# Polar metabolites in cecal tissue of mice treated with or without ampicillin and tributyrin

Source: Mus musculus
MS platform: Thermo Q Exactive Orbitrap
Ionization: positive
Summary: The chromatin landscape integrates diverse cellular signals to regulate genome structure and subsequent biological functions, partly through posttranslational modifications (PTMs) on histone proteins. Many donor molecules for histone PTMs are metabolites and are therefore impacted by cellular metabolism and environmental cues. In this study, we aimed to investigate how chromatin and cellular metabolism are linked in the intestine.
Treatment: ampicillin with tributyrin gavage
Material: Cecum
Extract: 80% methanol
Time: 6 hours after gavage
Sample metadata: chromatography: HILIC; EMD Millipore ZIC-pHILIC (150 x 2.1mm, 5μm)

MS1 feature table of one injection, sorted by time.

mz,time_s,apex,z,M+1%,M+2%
157.097,819,7.4e4,-,-,-
187.133,819,6.3e4,-,-,-
109.076,819,6.3e4,-,-,-
139.087,819,6.1e4,-,-,-
810.134,820,8.5e4,1,32,11
61.040,821,3.3e5,-,-,-
200.041,821,6.4e4,-,-,-
146.165,821,5.5e4,-,-,-
358.107,821,5.4e4,-,-,-
162.076,823,4.2e5,-,-,-
277.199,823,1.3e5,-,-,-
150.112,823,1.3e5,-,-,-
323.127,823,1.3e5,-,-,-
164.091,823,1.2e5,-,-,-
286.151,823,1.1e5,-,-,-
127.086,823,9.9e4,-,-,-
366.064,823,8.9e4,-,-,-
232.081,823,7.0e4,-,-,-
111.068,823,6.5e4,-,-,-
210.076,823,6.4e4,-,-,-
110.060,823,5.9e4,-,-,-
222.097,823,5.8e4,-,-,-
156.013,823,5.6e4,-,-,-
156.139,823,5.5e4,-,-,-
93.045,823,5.1e4,-,-,-
230.186,823,5.1e4,-,-,-
120.102,825,6.6e5,-,-,-
112.087,825,5.1e5,-,-,-
118.079,825,4.2e5,-,-,-
95.060,825,2.6e5,-,-,-
296.116,825,1.5e5,-,-,-
259.093,825,1.4e5,-,-,-
224.113,825,1.3e5,-,-,-
185.056,825,1.3e5,-,-,-
367.164,825,1.1e5,-,-,-
113.034,825,1.1e5,-,-,-
235.092,825,1.1e5,-,-,-
126.055,825,9.1e4,-,-,-
261.108,825,7.9e4,-,-,-
338.342,825,7.8e4,-,-,-
83.085,825,7.3e4,-,-,-
169.036,825,6.8e4,-,-,-
346.161,825,6.4e4,-,-,-
109.101,825,6.3e4,-,-,-
160.097,825,5.9e4,-,-,-
141.091,825,5.8e4,-,-,-
402.040,825,5.4e4,-,-,-
194.102,825,5.3e4,-,-,-
576.194,826,7.0e4,1,22,-
204.087,827,6.4e5,1,11,-
282.118,827,5.9e5,1,12,-
365.105,827,4.7e5,1,13,-
164.085,827,3.3e5,-,-,-
92.016,827,2.2e5,-,-,-
184.073,827,2.0e5,-,-,-
264.108,827,1.7e5,-,-,-
89.071,827,1.5e5,-,-,-
265.112,827,9.2e4,-,-,-
163.060,827,8.4e4,-,-,-
348.129,827,8.2e4,-,-,-
60.056,827,8.1e4,-,-,-
256.166,827,7.9e4,-,-,-
195.123,827,6.5e4,-,-,-
129.138,827,6.5e4,-,-,-
192.050,827,6.4e4,-,-,-
126.066,827,5.7e4,-,-,-
101.107,827,5.5e4,-,-,-
230.175,827,5.4e4,-,-,-
713.068,827,7.2e4,-,-,-
711.070,827,6.5e4,-,-,-
453.101,827,5.0e4,1,16,-
304.150,829,6.5e5,1,11,-
238.092,829,4.4e5,1,7,-
328.114,829,2.8e5,1,20,-
170.117,829,1.7e5,-,-,-
220.082,829,1.1e5,-,-,-
240.142,829,1.1e5,-,-,-
244.118,829,8.3e4,-,-,-
148.061,829,8.0e4,-,-,-
342.139,829,7.5e4,-,-,-
245.113,829,7.3e4,-,-,-
200.164,829,6.6e4,-,-,-
117.054,829,6.3e4,-,-,-
99.044,829,6.3e4,-,-,-
325.113,829,5.9e4,-,-,-
225.072,829,5.6e4,-,-,-
294.118,829,5.5e4,-,-,-
296.134,829,5.2e4,-,-,-
145.049,829,5.2e4,-,-,-
715.065,829,6.2e4,-,-,-
386.166,831,4.7e5,-,-,-
101.071,831,4.0e5,-,-,-
360.150,831,3.5e5,-,-,-
266.160,831,3.2e5,-,-,-
144.066,831,1.5e5,-,-,-
99.055,831,1.4e5,-,-,-
200.067,831,1.2e5,-,-,-
163.978,831,1.1e5,-,-,-
219.098,831,1.0e5,-,-,-
117.066,831,1.0e5,-,-,-
